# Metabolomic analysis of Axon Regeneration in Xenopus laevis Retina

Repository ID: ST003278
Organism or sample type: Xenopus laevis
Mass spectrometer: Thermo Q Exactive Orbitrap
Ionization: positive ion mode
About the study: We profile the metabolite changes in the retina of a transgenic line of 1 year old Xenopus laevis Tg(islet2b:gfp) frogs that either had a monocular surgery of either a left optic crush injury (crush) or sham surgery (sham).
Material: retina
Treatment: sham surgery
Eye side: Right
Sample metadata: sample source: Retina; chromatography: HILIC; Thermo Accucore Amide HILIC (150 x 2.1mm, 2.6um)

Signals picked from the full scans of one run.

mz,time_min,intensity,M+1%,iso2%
153.1382,1.60,5.6e5,-,-
509.2859,1.60,5.5e5,-,-
132.0030,1.60,5.4e5,-,-
251.1845,1.60,4.7e5,-,-
277.1041,1.60,4.5e5,-,-
325.1535,1.60,4.5e5,-,-
126.1276,1.60,4.5e5,-,-
173.0780,1.60,4.3e5,-,-
160.1328,1.60,4.3e5,-,-
233.0779,1.60,4.2e5,-,-
516.3880,1.60,4.2e5,37,-
94.0654,1.60,4.0e5,-,-
114.1278,1.60,3.9e5,-,-
284.3197,1.60,3.9e5,-,-
195.1487,1.60,3.8e5,-,-
320.2937,1.60,3.8e5,-,-
255.1559,1.60,3.7e5,-,-
271.2735,1.60,3.6e5,-,-
497.2340,1.60,3.6e5,-,-
127.1228,1.60,3.6e5,-,-
91.0544,1.60,3.5e5,-,-
250.2005,1.60,3.5e5,-,-
97.0763,1.60,3.4e5,-,-
158.1536,1.60,3.4e5,-,-
330.3143,1.60,3.3e5,-,-
312.3614,1.60,3.2e5,-,-
146.9800,1.60,3.2e5,-,-
129.1384,1.60,3.1e5,-,-
148.0965,1.60,3.1e5,-,-
428.3356,1.60,3.1e5,31,-
228.2316,1.60,3.0e5,-,-
105.1042,1.60,2.9e5,-,-
82.0530,1.60,2.9e5,-,-
104.9924,1.60,2.9e5,-,-
598.3414,1.60,2.9e5,-,-
210.1330,1.60,2.8e5,-,-
108.0809,1.60,2.6e5,-,-
150.1274,1.60,2.5e5,-,-
405.2598,1.60,2.5e5,-,-
186.1848,1.60,2.4e5,-,-
183.1618,1.60,2.4e5,-,-
136.1118,1.60,2.4e5,-,-
327.3804,1.60,2.4e5,-,-
172.9793,1.60,2.4e5,-,-
700.4177,1.60,2.3e5,-,-
494.3150,1.60,2.3e5,-,-
350.1656,1.60,2.3e5,-,-
121.9743,1.60,2.2e5,-,-
302.2832,1.60,2.2e5,-,-
594.3745,1.60,2.2e5,-,-
156.0417,1.60,2.2e5,-,-
222.1694,1.60,2.2e5,-,-
425.2858,1.60,2.1e5,-,-
140.0678,1.60,2.1e5,-,-
97.0399,1.60,2.1e5,-,-
545.2437,1.60,2.1e5,-,-
202.1795,1.60,2.0e5,-,-
165.1382,1.60,2.0e5,-,-
200.2003,1.60,1.9e5,-,-
101.1076,1.60,1.9e5,-,-
347.1297,1.60,1.9e5,-,-
114.0662,1.60,1.8e5,-,-
300.3166,1.60,1.8e5,-,-
90.0917,1.60,1.8e5,-,-
141.1019,1.60,1.8e5,-,-
369.4271,1.60,1.8e5,-,-
233.1740,1.60,1.7e5,-,-
485.2436,1.60,1.7e5,-,-
528.2761,1.60,1.7e5,-,-
321.2916,1.60,1.7e5,-,-
205.1905,1.60,1.7e5,-,-
174.1484,1.60,1.7e5,-,-
85.0764,1.60,1.7e5,-,-
212.2003,1.60,1.6e5,-,-
99.0555,1.60,1.6e5,-,-
544.2498,1.60,1.6e5,-,-
508.3197,1.60,1.6e5,-,-
128.1431,1.60,1.5e5,-,-
604.4399,1.60,1.5e5,-,-
121.0161,1.65,2.3e5,-,-
104.1089,1.65,1.7e5,-,-
87.0920,1.67,3.8e5,-,-
115.1229,1.67,2.1e5,-,-
677.3217,1.67,1.6e5,-,-
263.0880,1.69,2.0e6,17,7
300.2007,1.69,1.9e6,13,-
353.1441,1.69,1.9e6,23,-
576.4087,1.69,1.8e6,33,5
273.1663,1.69,1.8e6,13,-
610.3696,1.69,1.6e6,30,33
566.3435,1.69,1.6e6,31,33
139.1226,1.69,1.5e6,9,-
432.2789,1.69,1.5e6,18,-
620.4348,1.69,1.4e6,32,8
488.3565,1.69,1.3e6,34,5
349.1820,1.69,1.3e6,12,-
337.1452,1.69,1.2e6,23,-
654.3957,1.69,1.2e6,43,33
522.3175,1.69,1.2e6,27,29
476.3050,1.69,9.6e5,22,-
